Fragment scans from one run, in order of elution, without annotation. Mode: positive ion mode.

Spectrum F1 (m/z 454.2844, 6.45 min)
282.272  191, 313.266  999, 314.270  211, 315.273  46

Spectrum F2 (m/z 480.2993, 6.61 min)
95.082  41, 155.007  50, 308.287  163, 309.292  54, 339.282  999, 340.287  263

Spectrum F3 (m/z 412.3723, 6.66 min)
85.066  42, 102.088  183, 123.113  46, 149.093  50, 189.125  62, 255.226  753, 256.231  112, 272.251  216, 312.283  999, 313.285  154, 412.369  490

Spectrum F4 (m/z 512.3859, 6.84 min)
95.081  45, 102.087  104, 123.113  232, 155.005  93, 173.017  53, 255.227  257, 256.226  61, 265.252  50, 312.283  942, 313.287  202, 314.284  41, 338.297  55, 339.282  999, 340.285  264, 341.295  44, 512.386  134

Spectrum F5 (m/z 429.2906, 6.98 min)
107.086  30, 149.093  190, 311.289  26, 372.296  23, 390.767  28, 399.761  28, 413.230  45, 429.289  999

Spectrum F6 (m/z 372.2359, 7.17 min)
79.051  99, 81.069  73, 91.052  60, 93.065  113, 95.082  173, 98.974  49, 107.082  86, 109.098  59, 112.024  92, 112.987  78, 121.098  137, 130.997  999, 133.098  94, 134.992  67, 135.112  90, 145.097  96, 147.114  55, 149.007  572, 159.111  62, 167.019  137, 196.105  129, 223.043  43, 261.217  83, 317.172  966, 318.175  146, 335.182  731, 336.185  103

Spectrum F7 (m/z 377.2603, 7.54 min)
81.068  68, 93.068  47, 109.096  50, 112.023  129, 112.988  51, 130.998  594, 133.100  46, 135.114  51, 137.132  46, 149.007  376, 167.018  61, 168.026  39, 175.147  37, 197.116  75, 223.044  87, 264.231  67, 319.189  446, 320.194  173, 321.196  44, 337.199  650, 338.202  440, 339.202  87, 341.192  84, 355.212  48, 356.206  69, 377.260  999

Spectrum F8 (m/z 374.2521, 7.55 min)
81.068  58, 95.082  192, 105.067  48, 109.098  121, 112.025  250, 112.988  48, 119.081  44, 121.096  49, 123.115  69, 130.998  696, 133.096  62, 135.114  49, 137.129  56, 147.113  51, 149.007  370, 163.144  53, 167.018  117, 175.143  56, 197.116  111, 206.118  86, 223.045  114, 245.221  93, 263.231  200, 319.189  547, 320.192  83, 337.200  999, 337.267  62, 338.203  224, 355.211  99

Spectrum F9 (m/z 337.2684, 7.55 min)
67.053  104, 69.068  64, 79.052  98, 81.068  546, 83.047  29, 83.083  132, 91.052  147, 93.067  216, 95.083  713, 96.087  67, 97.062  55, 97.099  57, 105.067  191, 107.082  200, 109.098  396, 110.102  43, 119.082  228, 121.097  168, 123.114  149, 125.090  29, 133.097  303, 135.113  142, 137.092  31, 137.129  128, 139.109  30, 147.112  227, 149.128  122, 151.143  49, 153.122  29, 161.128  96, 163.144  51, 175.144  93, 245.221  48, 263.232  102, 337.268  999

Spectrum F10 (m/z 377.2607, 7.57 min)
81.068  62, 84.015  29, 95.085  64, 98.972  29, 107.083  24, 109.099  41, 110.101  25, 112.025  213, 112.987  56, 121.031  31, 123.110  24, 130.997  443, 132.002  62, 133.097  24, 134.103  24, 135.110  26, 149.008  239, 150.014  34, 167.019  87, 197.115  45, 206.117  28, 223.044  42, 245.222  25, 263.234  44, 319.188  311, 320.192  186, 323.181  30, 337.199  572, 338.202  349, 339.207  37, 341.192  35, 355.208  58, 356.212  24, 377.259  999

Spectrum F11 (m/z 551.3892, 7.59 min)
95.083  72, 109.098  48, 112.024  377, 121.029  78, 121.098  55, 130.998  592, 137.128  40, 149.007  336, 167.017  91, 197.114  558, 206.120  356, 223.044  206, 243.137  557, 244.139  47, 263.231  258, 264.238  47, 319.188  332, 320.190  109, 337.200  816, 338.203  162, 355.212  90, 374.252  999, 374.754  508, 375.255  102, 393.226  99

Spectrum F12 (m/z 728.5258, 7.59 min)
197.115  93, 206.120  64, 243.138  165, 337.199  52, 374.252  540, 374.753  255, 375.255  73, 377.260  999, 378.263  150

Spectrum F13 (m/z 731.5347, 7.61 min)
197.114  88, 243.139  40, 337.200  47, 374.251  266, 374.755  137, 377.259  999, 378.263  241

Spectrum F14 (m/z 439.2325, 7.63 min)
130.997  47, 319.188  464, 320.190  125, 337.200  999, 338.205  146

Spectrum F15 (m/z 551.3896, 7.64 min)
123.113  45, 130.997  259, 149.007  156, 167.020  42, 197.114  436, 206.119  249, 243.138  168, 263.231  69, 319.189  319, 320.192  61, 337.199  624, 337.268  77, 338.203  127, 355.208  46, 374.252  999, 374.754  562, 375.255  144, 393.228  58

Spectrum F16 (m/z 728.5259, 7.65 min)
197.115  71, 206.120  42, 243.138  52, 337.199  58, 374.252  735, 374.754  367, 375.255  101, 377.260  999, 378.263  158

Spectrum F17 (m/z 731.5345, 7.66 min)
197.114  59, 243.137  41, 337.199  45, 374.252  520, 374.754  254, 375.255  75, 377.260  999, 378.263  238

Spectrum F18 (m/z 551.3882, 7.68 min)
95.086  50, 130.998  184, 149.008  258, 167.018  58, 197.115  442, 206.120  438, 243.137  221, 263.233  135, 319.188  371, 320.190  54, 337.199  681, 337.267  95, 338.201  146, 355.208  45, 374.251  999, 374.753  560, 375.255  134, 393.223  93

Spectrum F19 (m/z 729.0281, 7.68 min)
197.116  53, 243.135  44, 337.200  55, 374.250  206, 374.296  224, 374.757  82, 375.302  48, 377.260  999, 378.263  226

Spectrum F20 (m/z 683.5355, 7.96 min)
350.252  169, 350.754  69, 353.261  999, 354.264  211

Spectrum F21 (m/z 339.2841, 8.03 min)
67.054  60, 69.068  95, 79.053  64, 81.068  179, 83.084  338, 84.090  43, 91.052  51, 93.068  360, 95.083  371, 97.061  97, 97.099  246, 98.104  50, 101.058  46, 107.082  245, 109.098  273, 111.074  91, 111.115  73, 121.098  382, 123.113  74, 125.093  73, 135.112  375, 149.127  193, 151.142  46, 153.121  76, 163.140  49, 165.163  43, 167.138  50, 247.241  108, 265.247  100, 339.283  999

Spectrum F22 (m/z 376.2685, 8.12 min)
83.083  47, 95.083  53, 97.099  48, 107.083  46, 109.098  56, 112.024  78, 121.093  48, 130.998  274, 135.112  101, 149.008  170, 167.019  73, 207.128  76, 223.042  135, 244.154  87, 247.236  47, 265.248  72, 321.205  608, 322.205  117, 339.215  999, 340.217  224, 341.224  48, 357.224  182, 358.227  58

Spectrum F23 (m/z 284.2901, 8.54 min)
95.083  73, 102.088  186, 208.879  54, 210.882  69, 284.290  999

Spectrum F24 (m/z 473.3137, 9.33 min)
249.063  250, 250.070  57, 305.126  550, 306.130  160, 361.189  999, 362.194  194, 363.197  47, 417.252  197, 418.251  46

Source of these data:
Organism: Mus musculus
Instrument: impact
Method: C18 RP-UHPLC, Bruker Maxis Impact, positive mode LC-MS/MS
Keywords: GNPS, Metabolomics, mus musculus
Accession: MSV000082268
